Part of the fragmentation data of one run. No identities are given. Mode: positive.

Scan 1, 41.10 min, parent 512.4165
147.812  4; 152.118  6; 164.124  4; 171.190  5; 188.979  5; 196.160  4; 246.058  4; 269.968  5; 294.797  5; 353.378  5; 376.074  5; 388.701  5; 415.220  9; 423.003  9; 424.046  7; 454.340  7; 467.050  20; 467.359  34; 494.359  17; 495.082  100; 502.775  20; 503.275  7

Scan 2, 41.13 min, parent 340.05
180.138  3; 209.165  12; 210.149  25; 223.181  2; 224.165  4; 226.191  4; 227.175  17; 228.160  5; 255.171  2; 266.715  7; 267.216  3; 267.723  11; 268.215  4; 275.720  3; 276.728  70; 282.194  2; 290.707  11; 291.209  5; 307.202  97; 308.205  19; 321.217  6; 322.035  14; 322.249  3; 322.285  5; 326.280  4; 330.246  43; 330.734  9; 330.750  18; 331.254  100

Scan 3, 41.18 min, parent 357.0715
120.024  5; 209.165  5; 210.149  3; 216.123  12; 223.181  4; 227.176  4; 228.160  2; 250.154  100; 263.163  4; 268.996  3; 283.718  3; 283.736  6; 284.228  6; 284.237  4; 284.729  3; 291.194  9; 322.035  8; 337.212  2; 338.216  4; 339.217  3; 340.045  17; 340.212  7; 340.761  3; 347.268  31; 347.734  4; 347.758  49; 347.776  12; 348.260  40; 348.762  9

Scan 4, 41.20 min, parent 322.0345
175.002  2; 304.024  100; 322.035  7

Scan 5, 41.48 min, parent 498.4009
172.112  3; 209.166  6; 210.150  7; 227.177  4; 228.176  20; 245.202  32; 246.206  6; 255.171  5; 273.219  5; 336.231  3; 337.213  18; 343.308  3; 354.255  27; 355.239  100; 356.242  15; 356.271  6; 358.326  2; 369.239  4; 382.234  3; 383.254  2; 435.335  7; 453.345  17; 454.295  2; 454.347  8; 455.326  4; 467.325  5; 471.371  93; 472.375  18; 481.105  3; 481.303  15; 481.329  10; 481.360  21; 482.362  5

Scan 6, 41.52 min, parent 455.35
209.165  22; 210.149  6; 210.168  20; 211.152  6; 226.191  8; 227.195  8; 327.284  4; 336.228  8; 337.232  23; 344.310  2; 418.326  8; 436.336  100; 437.339  13; 455.349  66

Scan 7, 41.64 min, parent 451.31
207.149  3; 337.213  3; 354.239  26; 406.248  2; 428.777  100; 429.279  16; 433.318  13

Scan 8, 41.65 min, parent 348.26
186.112  3; 209.165  3; 210.149  5; 226.144  12; 227.176  5; 228.159  3; 243.170  22; 247.191  4; 267.866  3; 275.720  4; 276.728  4; 284.725  13; 303.040  10; 310.723  14; 321.051  35; 330.246  3; 331.071  9; 337.212  3; 338.734  5; 339.252  100; 339.739  4; 339.751  3; 343.307  28

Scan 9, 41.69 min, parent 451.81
354.239  12; 428.777  100; 429.279  14; 433.317  6

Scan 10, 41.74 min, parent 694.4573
209.165  3; 221.139  2; 265.165  2; 309.191  6; 336.228  4; 337.212  2; 343.307  9; 353.204  3; 353.221  3; 393.287  3; 394.270  3; 397.244  3; 412.280  3; 435.333  9; 441.270  2; 451.328  5; 453.344  16; 469.339  27; 493.375  3; 510.402  10; 528.412  48; 529.415  3; 561.346  2; 579.375  3; 605.375  4; 606.378  3; 620.438  3; 638.449  2; 649.401  48; 650.404  45; 651.407  15; 659.487  3; 677.496  100; 678.500  14

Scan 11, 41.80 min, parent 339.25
210.149  9; 217.162  3; 227.176  3; 228.159  3; 266.715  33; 267.216  9; 275.228  4; 323.281  8; 330.246  100; 330.748  39

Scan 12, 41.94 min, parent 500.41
228.175  4; 245.201  3; 337.212  2; 354.253  5; 355.238  9; 356.241  9; 369.221  4; 369.238  5; 455.162  100; 470.294  2; 471.370  7; 472.373  11; 481.352  3; 482.321  11; 482.363  2

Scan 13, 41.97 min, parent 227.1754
61.059  3; 64.993  3; 71.902  3; 72.984  3; 78.902  3; 82.093  3; 86.891  3; 92.000  3; 92.111  4; 96.884  3; 100.112  6; 106.129  3; 112.119  3; 120.024  13; 120.906  3; 128.865  3; 168.917  3; 170.848  3; 173.120  6; 173.985  3; 178.167  4; 182.154  5; 186.127  11; 189.199  3; 190.190  3; 210.148  7; 210.168  100

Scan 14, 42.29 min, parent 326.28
100.112  8; 120.024  5; 182.154  28; 182.191  5; 199.181  24; 199.217  6; 209.165  90; 210.149  75; 226.192  2; 227.175  41; 233.036  3; 268.214  5; 268.716  2; 276.727  7; 281.122  3; 285.242  5; 295.201  2; 308.191  2; 308.205  3; 308.232  3; 308.270  100; 309.179  3; 309.217  20; 309.254  5; 310.221  2; 317.257  17

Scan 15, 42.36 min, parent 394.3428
149.133  4; 159.117  6; 162.128  2; 165.127  2; 209.165  96; 210.149  3; 215.179  3; 225.164  13; 227.176  34; 242.190  4; 243.174  20; 250.217  9; 260.201  58; 278.211  100; 376.332  70; 377.113  3; 377.316  3; 394.343  15

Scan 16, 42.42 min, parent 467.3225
182.118  2; 209.165  3; 210.149  4; 223.181  2; 228.159  2; 269.186  22; 309.181  26; 336.228  7; 337.212  14; 354.239  16; 408.286  2; 431.302  2; 449.312  100; 449.348  40; 450.297  4

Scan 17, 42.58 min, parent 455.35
209.165  20; 210.149  6; 210.168  20; 211.152  5; 226.191  8; 227.195  7; 327.284  3; 336.228  8; 337.232  22; 344.310  2; 418.326  7; 436.336  100; 437.339  14; 455.350  49

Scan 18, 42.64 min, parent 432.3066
120.024  30; 134.174  5; 163.010  5; 207.149  7; 208.953  17; 209.165  16; 210.149  17; 210.950  22; 251.219  5; 310.758  9; 311.260  5; 318.923  11; 319.926  7; 320.919  100; 321.923  13; 322.916  71; 333.200  10; 374.295  6; 386.088  10; 387.090  77; 396.202  5; 398.326  15; 411.369  11; 414.080  54; 414.270  6; 414.771  6; 415.063  7; 415.251  6; 422.323  6; 422.828  6; 423.317  12; 423.334  16; 423.352  15; 423.817  10; 423.833  11; 423.854  9

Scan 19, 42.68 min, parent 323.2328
98.096  5; 120.024  6; 162.136  2; 178.159  7; 179.163  4; 195.186  6; 197.136  2; 207.149  8; 209.165  4; 212.118  5; 224.042  2; 226.144  8; 227.147  3; 227.176  5; 251.034  5; 252.037  32; 278.045  48; 279.029  68; 281.044  6; 295.024  3; 296.027  41; 296.055  25; 297.029  4; 304.025  2; 305.223  4; 305.271  2; 306.030  42; 306.076  9; 306.160  9; 306.226  100

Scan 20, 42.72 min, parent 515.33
299.220  2; 300.224  3; 327.247  4; 329.263  3; 341.267  3; 342.271  7; 355.242  3; 368.254  5; 369.258  12; 369.294  4; 423.328  11; 440.336  4; 441.339  36; 448.775  3; 450.320  3; 451.324  41; 452.332  9; 469.334  8; 470.272  4; 470.793  2; 492.801  100; 493.303  58

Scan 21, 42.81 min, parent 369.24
210.149  15; 227.175  5; 228.159  6; 242.175  7; 337.212  100; 350.066  8; 351.069  16

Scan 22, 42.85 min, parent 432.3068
114.117  3; 120.024  11; 147.886  3; 169.984  4; 207.149  14; 208.953  15; 209.164  17; 210.148  11; 210.950  17; 211.751  4; 225.160  5; 274.108  4; 279.756  4; 283.754  3; 286.779  4; 295.702  5; 310.759  5; 318.082  4; 318.922  16; 320.919  100; 322.916  81; 334.214  5; 336.228  18; 341.228  5; 341.414  5; 388.093  9; 398.326  9; 411.370  8; 415.081  6; 415.307  13; 423.352  12

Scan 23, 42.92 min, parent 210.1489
82.065  2; 100.076  8; 100.112  10; 110.060  2; 111.044  27; 112.076  8; 126.091  8; 128.071  59; 140.071  25; 142.086  2; 147.117  8; 149.132  3; 164.143  9; 166.159  5; 175.112  5; 182.154  100; 192.138  37; 193.122  3; 210.149  4

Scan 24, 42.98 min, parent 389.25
337.212  3; 338.216  4; 339.218  17; 355.223  2; 356.226  8; 357.229  25; 369.238  7; 370.242  20; 371.244  100

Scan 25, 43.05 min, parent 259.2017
100.112  19; 117.139  5; 209.165  100; 210.149  15; 227.175  53; 242.175  5

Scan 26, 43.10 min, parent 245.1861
100.112  18; 117.139  8; 209.165  100; 210.149  8; 227.175  58; 228.160  3

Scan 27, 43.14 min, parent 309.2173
100.076  4; 100.112  6; 111.044  16; 112.076  6; 126.091  4; 128.071  19; 140.071  9; 180.138  3; 182.154  100; 192.138  2; 199.180  3; 209.165  6; 210.149  97; 225.160  3; 227.175  9; 228.159  2; 253.155  2; 291.207  4; 309.217  3

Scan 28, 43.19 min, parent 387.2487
210.150  6; 227.177  6; 228.161  5; 242.177  5; 259.203  2; 337.214  56; 355.225  33; 369.240  100; 370.244  3

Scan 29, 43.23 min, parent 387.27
210.149  2; 227.176  4; 228.160  3; 242.175  3; 337.212  40; 355.223  31; 369.238  100

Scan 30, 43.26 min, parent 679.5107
209.167  17; 210.151  8; 210.170  2; 226.193  8; 228.161  2; 309.256  4; 326.283  14; 327.286  3; 335.247  4; 336.231  27; 337.215  6; 337.234  6; 417.326  5; 435.337  54; 436.340  19; 437.323  3; 437.340  2; 452.363  22; 453.346  9; 453.368  7; 454.350  3; 471.358  5; 551.469  3; 552.452  7; 553.456  2; 561.417  3; 562.399  9; 563.404  5; 569.479  5; 570.483  3; 643.496  9; 644.500  6; 661.507  39; 662.510  27; 663.513  6; 679.516  100

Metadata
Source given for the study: environmental samples
Instrument: LTQ Orbitrap Velos Pro
Study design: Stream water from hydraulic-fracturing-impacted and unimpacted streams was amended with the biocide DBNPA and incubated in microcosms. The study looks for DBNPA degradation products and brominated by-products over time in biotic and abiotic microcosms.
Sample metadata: setting: Laurel stream; treatment: DBNPA biocide; health: hydraulic fracturing impacted; material: stream water; microcosm type: biotic; time: day 0
Title: The impacts of the biocide 2-2-dibromo-3-nitrilopropionamide on microbial community structure and degradation potential in streams impacted by hydraulic fracturing activity
Keywords: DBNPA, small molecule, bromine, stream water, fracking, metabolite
